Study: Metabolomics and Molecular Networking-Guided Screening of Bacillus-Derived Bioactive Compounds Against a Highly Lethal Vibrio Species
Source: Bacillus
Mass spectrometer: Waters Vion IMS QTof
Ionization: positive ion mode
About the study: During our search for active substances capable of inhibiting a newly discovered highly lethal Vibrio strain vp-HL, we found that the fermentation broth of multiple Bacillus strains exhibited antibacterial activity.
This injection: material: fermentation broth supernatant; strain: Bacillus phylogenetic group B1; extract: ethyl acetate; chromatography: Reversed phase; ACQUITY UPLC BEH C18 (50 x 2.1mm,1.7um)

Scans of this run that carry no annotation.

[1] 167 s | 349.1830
349.183 : 100

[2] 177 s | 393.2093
393.209 : 100

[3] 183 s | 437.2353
437.236 : 100
437.427 : 1

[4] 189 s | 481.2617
481.262 : 100
481.463 : 2

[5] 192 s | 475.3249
322.249 : 2
435.333 : 2
453.343 : 2
475.325 : 100

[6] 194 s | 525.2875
525.288 : 100
525.499 : 1

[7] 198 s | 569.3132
569.314 : 100
569.533 : 1

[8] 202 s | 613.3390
209.165 : 1
322.249 : 3
435.332 : 4
548.416 : 10
566.428 : 14
588.409 : 100
588.631 : 1
613.340 : 40

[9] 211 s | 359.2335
247.113 : 61
265.123 : 61
342.185 : 100

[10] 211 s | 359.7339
247.113 : 61
265.123 : 61
342.185 : 100

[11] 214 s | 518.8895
228.160 : 100

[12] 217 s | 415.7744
228.159 : 54
237.144 : 86
247.113 : 40
249.146 : 47
265.123 : 86
293.686 : 43
342.187 : 39
344.225 : 90
350.227 : 26
360.197 : 96
377.223 : 45
378.206 : 100
406.768 : 36
415.773 : 81

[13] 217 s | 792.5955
322.249 : 1
435.334 : 2
548.419 : 1
661.502 : 6
774.585 : 28
792.596 : 100

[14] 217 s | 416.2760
228.159 : 54
237.144 : 86
247.113 : 40
265.123 : 86
293.686 : 43
342.187 : 39
344.225 : 90
350.227 : 26
360.197 : 96
377.223 : 45
378.206 : 100
406.768 : 36
416.274 : 50

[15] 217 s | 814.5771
661.502 : 1
774.585 : 6
792.596 : 20
814.578 : 100

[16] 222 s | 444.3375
114.092 : 64
208.182 : 10
209.165 : 100
226.192 : 25
227.176 : 34
228.160 : 41
321.265 : 15
322.249 : 92
339.275 : 29
340.260 : 20
341.244 : 32
434.349 : 16
435.334 : 36
436.327 : 14

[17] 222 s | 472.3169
237.144 : 17
265.124 : 17
293.194 : 8
293.685 : 27
294.187 : 13
350.226 : 14
360.197 : 18
378.206 : 18
398.781 : 10
406.771 : 11
463.312 : 22
463.814 : 12
464.332 : 12
472.316 : 100

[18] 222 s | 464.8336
114.092 : 64
209.165 : 100
226.192 : 25
227.176 : 34
228.160 : 41
321.265 : 15
322.249 : 92
339.275 : 29
340.260 : 20
341.244 : 32
434.349 : 16
435.334 : 36
452.361 : 27
453.346 : 38

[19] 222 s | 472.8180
237.144 : 31
265.124 : 32
293.194 : 16
293.685 : 51
294.187 : 23
350.226 : 25
360.197 : 33
378.206 : 33
398.781 : 18
406.771 : 20
463.312 : 42
463.814 : 22
464.332 : 21
472.818 : 100

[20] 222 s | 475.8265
114.092 : 64
209.165 : 100
226.192 : 25
227.176 : 34
228.160 : 41
322.249 : 92
339.275 : 29
340.260 : 20
341.244 : 32
434.349 : 16
435.334 : 36
452.361 : 27
453.346 : 38
475.826 : 38

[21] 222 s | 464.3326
114.092 : 64
208.182 : 10
209.165 : 100
226.192 : 25
227.176 : 34
321.265 : 15
322.249 : 92
339.275 : 29
340.260 : 20
341.244 : 32
434.349 : 16
435.334 : 36
452.361 : 27
453.346 : 38

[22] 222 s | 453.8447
114.092 : 64
208.182 : 10
209.165 : 100
226.192 : 25
227.176 : 34
228.160 : 41
321.265 : 15
322.249 : 92
339.275 : 29
340.260 : 20
341.244 : 32
378.206 : 9
434.349 : 16
435.334 : 36

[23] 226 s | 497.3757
494.271 : 100

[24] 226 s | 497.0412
494.271 : 100

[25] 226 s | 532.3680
114.091 : 48
209.165 : 81
226.191 : 21
228.160 : 71
321.266 : 18
322.250 : 100
339.276 : 34
340.261 : 25
341.245 : 38
434.349 : 20
435.334 : 48
452.360 : 38
453.348 : 34
532.369 : 99

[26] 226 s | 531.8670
114.091 : 25
209.165 : 42
226.191 : 11
228.160 : 37
321.266 : 9
322.250 : 52
339.276 : 18
340.261 : 13
341.245 : 20
434.349 : 10
435.334 : 25
452.360 : 20
453.348 : 18
531.867 : 100

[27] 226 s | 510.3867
114.091 : 48
209.165 : 81
226.191 : 21
228.160 : 71
321.266 : 18
322.250 : 100
339.276 : 34
341.245 : 38
434.349 : 20
435.334 : 48
452.360 : 38
453.348 : 34
455.331 : 11

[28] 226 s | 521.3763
114.091 : 48
209.165 : 81
226.191 : 21
228.160 : 71
321.266 : 18
322.250 : 100
339.276 : 34
341.245 : 38
434.349 : 20
435.334 : 48
452.360 : 38
453.348 : 34
455.331 : 11

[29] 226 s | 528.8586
519.854 : 11
520.875 : 14
528.859 : 100

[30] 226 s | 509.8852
114.091 : 48
209.165 : 81
226.191 : 21
228.160 : 71
321.266 : 18
322.250 : 100
339.276 : 34
341.245 : 38
434.349 : 20
435.334 : 48
452.360 : 38
453.348 : 34
455.331 : 11

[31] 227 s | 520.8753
114.091 : 48
209.165 : 81
226.191 : 21
228.160 : 71
321.266 : 18
322.250 : 100
339.276 : 34
341.245 : 38
434.349 : 20
435.334 : 48
452.360 : 38
453.348 : 34
455.331 : 11

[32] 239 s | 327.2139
307.158 : 100

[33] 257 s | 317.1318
151.033 : 100

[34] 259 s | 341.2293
321.174 : 100

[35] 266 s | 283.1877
263.133 : 100

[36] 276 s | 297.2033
261.170 : 36
277.148 : 100

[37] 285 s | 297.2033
261.170 : 29
277.147 : 100

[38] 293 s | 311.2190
275.186 : 29
291.164 : 100

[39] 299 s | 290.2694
228.233 : 100

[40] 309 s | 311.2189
275.186 : 41
291.164 : 100

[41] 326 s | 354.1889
254.137 : 88
354.189 : 100

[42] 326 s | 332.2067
254.137 : 100

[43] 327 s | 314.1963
254.137 : 100

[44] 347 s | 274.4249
230.248 : 100

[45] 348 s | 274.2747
230.248 : 6
274.275 : 100

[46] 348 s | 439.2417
326.158 : 100
439.240 : 14

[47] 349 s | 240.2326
212.238 : 18
240.233 : 100

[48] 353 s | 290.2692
242.249 : 100

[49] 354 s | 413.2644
72.081 : 6
156.034 : 2
186.150 : 8
254.137 : 19
276.119 : 3
300.290 : 20
354.189 : 100
362.325 : 2

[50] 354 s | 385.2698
72.081 : 6
156.034 : 2
186.150 : 8
254.137 : 19
276.119 : 3
300.290 : 20
354.189 : 100
362.325 : 2

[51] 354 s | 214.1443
72.081 : 77
156.034 : 26
186.150 : 100

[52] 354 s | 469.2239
72.081 : 6
156.034 : 2
186.150 : 8
242.107 : 3
254.137 : 19
270.103 : 2
276.119 : 3
354.189 : 100
453.258 : 19

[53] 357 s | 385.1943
151.033 : 100

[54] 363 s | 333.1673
209.117 : 100

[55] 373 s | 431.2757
240.122 : 15
340.174 : 100

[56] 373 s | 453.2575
240.122 : 15
340.174 : 100
453.257 : 18

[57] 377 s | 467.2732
254.138 : 19
354.190 : 100
368.205 : 10
467.274 : 23

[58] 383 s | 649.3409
285.243 : 10
649.341 : 100

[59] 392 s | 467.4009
72.081 : 4
186.150 : 9
254.137 : 20
276.119 : 4
353.204 : 2
354.190 : 100
354.362 : 2

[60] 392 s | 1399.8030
232.155 : 2
467.273 : 6
505.230 : 3
928.463 : 1
933.538 : 100
949.506 : 28
955.522 : 51
964.468 : 7
971.491 : 2
986.453 : 3

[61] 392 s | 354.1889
208.103 : 65
261.099 : 100
327.622 : 26

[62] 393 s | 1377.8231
214.144 : 5
427.282 : 6
445.291 : 18
467.274 : 100
483.240 : 4
489.256 : 16
505.230 : 1
911.545 : 10
933.538 : 34
942.490 : 5
949.506 : 9
955.522 : 17
964.468 : 2

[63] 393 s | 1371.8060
214.144 : 5
314.197 : 4
399.286 : 11
427.282 : 6
445.291 : 18
467.274 : 100
483.240 : 4
489.256 : 16
911.545 : 10
927.524 : 23
933.538 : 34
942.490 : 5
949.506 : 9
955.522 : 17

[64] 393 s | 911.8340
186.150 : 3
214.144 : 2
314.197 : 3
354.190 : 4
399.286 : 4
427.282 : 1
445.291 : 2
467.274 : 100
467.470 : 2
483.240 : 3
489.256 : 11
498.204 : 1

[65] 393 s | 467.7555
72.081 : 4
186.150 : 9
254.137 : 20
276.119 : 4
353.204 : 2
354.190 : 100
354.362 : 2

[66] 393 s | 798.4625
138.025 : 10
156.035 : 77
186.150 : 38
206.087 : 11
208.103 : 10
225.148 : 13
242.107 : 100
252.091 : 30
270.102 : 89
271.151 : 14
291.192 : 13
309.205 : 13
369.170 : 10
483.240 : 97

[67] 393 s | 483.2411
138.025 : 10
156.035 : 77
186.150 : 38
206.087 : 11
208.103 : 10
225.148 : 13
242.107 : 100
252.091 : 30
270.102 : 89
271.151 : 14
291.192 : 13
309.205 : 13
369.170 : 10
483.240 : 97

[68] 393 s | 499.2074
138.025 : 10
156.035 : 77
186.150 : 38
206.087 : 11
208.103 : 10
225.148 : 13
242.107 : 100
252.091 : 30
270.102 : 89
271.151 : 14
291.192 : 13
309.205 : 13
369.170 : 10
483.240 : 97

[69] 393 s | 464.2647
138.025 : 10
156.035 : 77
186.150 : 38
206.087 : 11
208.103 : 10
225.148 : 13
242.107 : 100
252.091 : 30
270.102 : 89
271.151 : 14
291.192 : 13
309.205 : 13
353.204 : 9
369.170 : 10

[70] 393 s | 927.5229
186.150 : 3
214.144 : 2
314.197 : 3
354.190 : 4
399.286 : 4
427.282 : 1
445.291 : 2
467.274 : 100
467.470 : 2
483.240 : 3
489.256 : 11
498.204 : 1
911.545 : 5
927.524 : 7

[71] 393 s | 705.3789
208.103 : 2
261.099 : 4
367.663 : 2
369.170 : 2
375.653 : 2
376.670 : 6
418.666 : 2
419.171 : 3
464.265 : 3
475.249 : 4
476.244 : 3
483.240 : 100
483.738 : 4
491.257 : 5

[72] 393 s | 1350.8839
186.150 : 2
214.144 : 5
354.190 : 2
399.286 : 11
427.282 : 6
445.291 : 18
467.274 : 100
483.240 : 4
489.256 : 16
911.545 : 10
933.538 : 34
942.490 : 5
949.506 : 9
955.522 : 17

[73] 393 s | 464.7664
138.025 : 10
156.035 : 77
186.150 : 38
206.087 : 11
208.103 : 10
225.148 : 13
242.107 : 100
252.091 : 30
270.102 : 89
271.151 : 14
291.192 : 13
309.205 : 13
353.204 : 9
369.170 : 10

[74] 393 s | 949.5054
232.155 : 2
399.286 : 39
427.282 : 10
445.291 : 20
489.256 : 100
505.230 : 5
729.350 : 7
911.545 : 50
933.538 : 11
942.489 : 3
943.495 : 6
945.498 : 7
949.506 : 10

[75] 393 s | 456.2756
110.028 : 5
138.025 : 11
156.035 : 86
186.150 : 43
208.103 : 11
226.113 : 8
252.091 : 34
270.102 : 100
271.151 : 16
291.192 : 14
309.205 : 15
339.137 : 9
354.190 : 10
369.170 : 12

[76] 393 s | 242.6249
108.013 : 100
138.025 : 55

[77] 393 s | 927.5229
214.144 : 6
270.102 : 5
314.197 : 7
399.286 : 9
464.265 : 11
464.765 : 4
483.240 : 88
490.259 : 16
505.230 : 11
545.209 : 4
714.385 : 5
814.440 : 4
911.545 : 16
927.524 : 100

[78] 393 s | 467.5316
72.081 : 4
186.150 : 9
254.137 : 20
276.119 : 4
353.204 : 2
354.190 : 100
354.362 : 2

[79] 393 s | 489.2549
186.150 : 9
254.137 : 20
276.119 : 4
353.204 : 2
354.190 : 100
354.362 : 2
467.274 : 29
489.256 : 5

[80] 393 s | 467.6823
72.081 : 4
186.150 : 9
254.137 : 20
276.119 : 4
353.204 : 2
354.190 : 100
354.362 : 2

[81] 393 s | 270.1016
108.013 : 100
138.025 : 55

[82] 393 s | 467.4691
72.081 : 4
186.150 : 9
254.137 : 20
276.119 : 4
353.204 : 2
354.190 : 100
354.362 : 2

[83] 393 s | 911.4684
186.150 : 3
214.144 : 2
314.197 : 3
354.190 : 4
399.286 : 4
427.282 : 1
445.291 : 2
467.274 : 100
467.470 : 2
483.240 : 3
489.256 : 11
498.204 : 1

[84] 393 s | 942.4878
186.150 : 3
214.144 : 2
314.197 : 3
399.286 : 4
427.282 : 1
445.291 : 2
467.274 : 100
467.470 : 2
483.240 : 3
489.256 : 11
498.204 : 1
911.545 : 5
927.524 : 7
933.538 : 1

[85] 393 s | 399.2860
55.054 : 1
72.081 : 6
186.150 : 68
214.144 : 46
232.155 : 6
254.137 : 8
270.102 : 2
276.119 : 2
314.197 : 75
331.227 : 2
354.190 : 100
356.195 : 2
385.140 : 3

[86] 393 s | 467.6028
72.081 : 4
186.150 : 9
254.137 : 20
276.119 : 4
353.204 : 2
354.190 : 100
354.362 : 2

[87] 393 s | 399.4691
72.081 : 4
186.150 : 9
254.137 : 20
270.102 : 1
276.119 : 4
353.204 : 2
354.190 : 100
354.362 : 2

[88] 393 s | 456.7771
110.028 : 5
138.025 : 11
156.035 : 86
208.103 : 11
226.113 : 8
252.091 : 34
270.102 : 100
271.151 : 16
291.192 : 14
309.205 : 15
339.137 : 9
339.217 : 5
354.190 : 10
369.170 : 12

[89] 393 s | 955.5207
214.144 : 18
399.286 : 39
427.282 : 10
445.291 : 20
483.240 : 31
489.256 : 100
498.204 : 12
729.350 : 7
911.545 : 50
927.524 : 61
933.538 : 11
945.498 : 7
949.506 : 10
950.508 : 7

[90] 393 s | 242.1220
108.013 : 100
138.025 : 55

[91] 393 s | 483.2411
186.150 : 3
214.144 : 2
314.197 : 3
399.286 : 4
427.282 : 1
445.291 : 2
467.274 : 100
467.470 : 2
483.240 : 3
